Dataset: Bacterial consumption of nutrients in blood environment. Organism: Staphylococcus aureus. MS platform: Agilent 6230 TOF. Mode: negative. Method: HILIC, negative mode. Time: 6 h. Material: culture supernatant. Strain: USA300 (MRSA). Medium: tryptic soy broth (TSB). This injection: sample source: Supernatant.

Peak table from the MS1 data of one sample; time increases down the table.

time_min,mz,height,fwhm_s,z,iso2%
3.90,466.156,9.5e3,18,-,-
3.90,311.164,8.8e3,29,-,-
3.90,535.220,8.5e3,25,-,-
3.90,375.107,7.7e3,11,-,-
3.90,659.227,6.5e3,21,-,-
3.91,598.515,1.3e4,57,-,-
3.91,301.118,9.8e3,21,-,-
3.91,271.066,9.6e3,8,-,-
3.91,641.165,7.2e3,16,-,-
3.91,491.243,7.0e3,22,-,-
3.91,555.249,6.0e3,19,-,-
3.91,339.193,5.7e3,6,-,-
3.93,102.956,2.1e4,73,-,-
3.93,464.156,1.9e4,16,-,-
3.93,475.248,1.7e4,7,-,-
3.93,239.059,1.6e4,24,-,-
3.93,445.190,1.4e4,25,-,-
3.93,421.171,1.2e4,6,-,-
3.93,300.051,8.2e3,9,-,-
3.93,263.074,7.9e3,8,-,-
3.93,545.263,7.8e3,8,-,-
3.93,157.009,7.7e3,53,-,-
3.95,354.125,8.8e3,13,-,-
3.95,586.279,7.7e3,8,-,-
3.95,248.041,6.3e3,17,-,-
3.95,508.239,5.7e3,19,-,-
3.96,293.109,5.1e4,13,-,-
3.96,289.135,2.6e4,27,-,-
3.96,334.153,2.5e4,42,-,-
3.96,322.130,1.8e4,8,-,-
3.96,496.304,1.4e4,21,-,-
3.96,416.160,1.3e4,5,-,-
3.96,324.107,1.1e4,20,-,-
3.96,294.106,1.0e4,10,-,-
3.96,452.146,9.8e3,21,-,-
3.96,361.156,9.6e3,14,-,-
3.96,601.527,9.0e3,46,-,-
3.96,427.199,8.6e3,20,-,-
3.96,542.146,7.9e3,14,-,-
3.96,592.255,7.5e3,13,-,-
